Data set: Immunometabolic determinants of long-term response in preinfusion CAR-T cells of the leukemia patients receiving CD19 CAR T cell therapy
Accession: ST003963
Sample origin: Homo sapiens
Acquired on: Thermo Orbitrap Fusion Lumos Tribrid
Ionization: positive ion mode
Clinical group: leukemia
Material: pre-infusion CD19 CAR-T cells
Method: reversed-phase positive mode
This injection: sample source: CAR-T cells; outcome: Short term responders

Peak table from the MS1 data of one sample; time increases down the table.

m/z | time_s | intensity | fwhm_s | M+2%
228.1960 | 584 | 1.7e5 | 23 | -
363.3107 | 586 | 3.4e5 | 3 | -
311.1643 | 586 | 2.9e5 | 3 | -
319.2844 | 586 | 3.2e5 | 3 | -
674.4628 | 586 | 2.5e5 | 3 | -
762.5006 | 587 | 2.0e5 | 7 | -
218.1036 | 587 | 1.6e5 | 28 | -
201.0696 | 587 | 1.5e5 | 11 | -
133.0633 | 587 | 1.5e5 | 18 | -
128.1181 | 587 | 1.0e6 | 4 | -
179.0928 | 587 | 6.3e5 | 12 | -
154.0975 | 587 | 3.5e5 | 14 | -
147.0666 | 587 | 1.9e5 | 4 | -
531.2743 | 588 | 6.0e5 | 5 | -
548.3009 | 588 | 1.9e5 | 4 | -
125.0902 | 588 | 1.0e6 | 6 | -
124.0523 | 588 | 4.8e5 | 8 | -
113.0708 | 589 | 1.2e6 | 6 | -
710.3946 | 589 | 1.1e6 | 3 | -
695.3586 | 589 | 9.2e5 | 3 | -
178.2846 | 589 | 5.6e5 | 2 | -
269.0995 | 589 | 4.6e5 | 14 | -
682.3626 | 589 | 2.9e5 | 3 | -
311.2946 | 589 | 1.9e5 | 7 | -
659.2876 | 589 | 7.7e5 | 3 | -
581.2429 | 589 | 4.1e5 | 3 | -
680.3478 | 589 | 2.9e5 | 3 | -
576.4109 | 590 | 1.1e6 | 4 | -
130.1589 | 590 | 9.8e5 | 4 | -
374.3031 | 590 | 9.4e5 | 3 | -
658.5102 | 590 | 7.3e5 | 6 | -
138.1024 | 590 | 6.7e5 | 3 | -
425.4105 | 590 | 6.0e5 | 3 | -
702.5361 | 590 | 5.2e5 | 6 | -
410.3743 | 590 | 4.6e5 | 4 | -
653.4414 | 590 | 4.1e5 | 4 | -
730.5681 | 590 | 3.8e5 | 2 | -
307.2998 | 590 | 3.3e5 | 4 | -
670.4678 | 590 | 3.3e5 | 5 | -
559.3847 | 590 | 2.7e5 | 3 | -
581.3662 | 590 | 2.4e5 | 7 | -
208.1193 | 590 | 2.1e5 | 17 | -
866.7852 | 590 | 1.9e5 | 11 | -
602.5225 | 590 | 1.7e5 | 6 | -
233.1511 | 590 | 1.7e5 | 31 | -
753.5622 | 590 | 1.6e5 | 6 | -
427.3032 | 591 | 2.9e5 | 3 | -
897.7500 | 592 | 1.5e5 | 3 | -
570.4577 | 593 | 1.0e6 | 6 | -
614.4839 | 593 | 8.8e5 | 6 | -
1138.8378 | 593 | 6.2e5 | 6 | 19
570.4256 | 593 | 5.0e5 | 6 | -
300.2898 | 593 | 1.8e5 | 3 | -
421.3524 | 593 | 1.7e5 | 9 | -
526.4315 | 593 | 1.1e6 | 7 | -
217.1196 | 595 | 1.1e6 | 3 | -
569.9239 | 595 | 7.6e5 | 6 | -
128.0818 | 595 | 5.7e5 | 4 | -
124.0523 | 595 | 3.3e5 | 2 | -
580.9144 | 595 | 2.9e5 | 6 | -
195.0877 | 595 | 2.8e5 | 4 | -
139.0976 | 595 | 2.4e5 | 10 | -
212.2372 | 595 | 2.4e5 | 3 | -
144.0768 | 595 | 2.0e5 | 11 | -
464.3583 | 596 | 5.4e5 | 3 | -
394.3527 | 597 | 1.3e6 | 7 | -
178.2822 | 597 | 3.2e5 | 6 | -
113.0708 | 597 | 1.3e6 | 3 | -
149.0952 | 597 | 1.5e5 | 5 | -
242.2480 | 598 | 3.8e5 | 5 | -
313.2739 | 598 | 6.1e5 | 4 | -
422.3479 | 598 | 5.0e5 | 4 | -
405.3213 | 599 | 2.3e5 | 3 | -
350.3266 | 599 | 6.1e5 | 7 | -
166.1338 | 599 | 2.2e5 | 5 | -
850.2507 | 600 | 1.4e6 | 4 | -
352.3211 | 600 | 1.2e6 | 5 | -
702.2137 | 600 | 1.1e6 | 13 | -
781.4705 | 600 | 4.6e5 | 3 | -
902.8151 | 600 | 4.3e5 | 3 | -
377.3262 | 600 | 4.2e5 | 7 | -
603.5346 | 600 | 3.8e5 | 5 | -
1014.8897 | 600 | 3.8e5 | 3 | -
1072.3061 | 600 | 3.4e5 | 3 | -
335.2947 | 600 | 2.9e5 | 3 | -
1148.3243 | 600 | 2.8e5 | 2 | -
854.2477 | 600 | 2.8e5 | 12 | -
705.2120 | 600 | 2.6e5 | 13 | -
584.4733 | 600 | 2.3e5 | 2 | -
439.3239 | 600 | 2.2e5 | 13 | -
1146.3248 | 600 | 2.2e5 | 4 | -
503.1079 | 600 | 2.1e5 | 4 | -
782.3868 | 600 | 1.8e5 | 3 | -
521.5120 | 600 | 1.8e5 | 3 | -
893.7989 | 600 | 1.8e5 | 16 | -
1226.8060 | 600 | 1.7e5 | 6 | -
928.4250 | 600 | 1.7e5 | 5 | -
290.1600 | 600 | 1.6e5 | 101 | -
1001.2876 | 600 | 1.6e5 | 4 | -
605.5490 | 600 | 1.6e5 | 5 | -
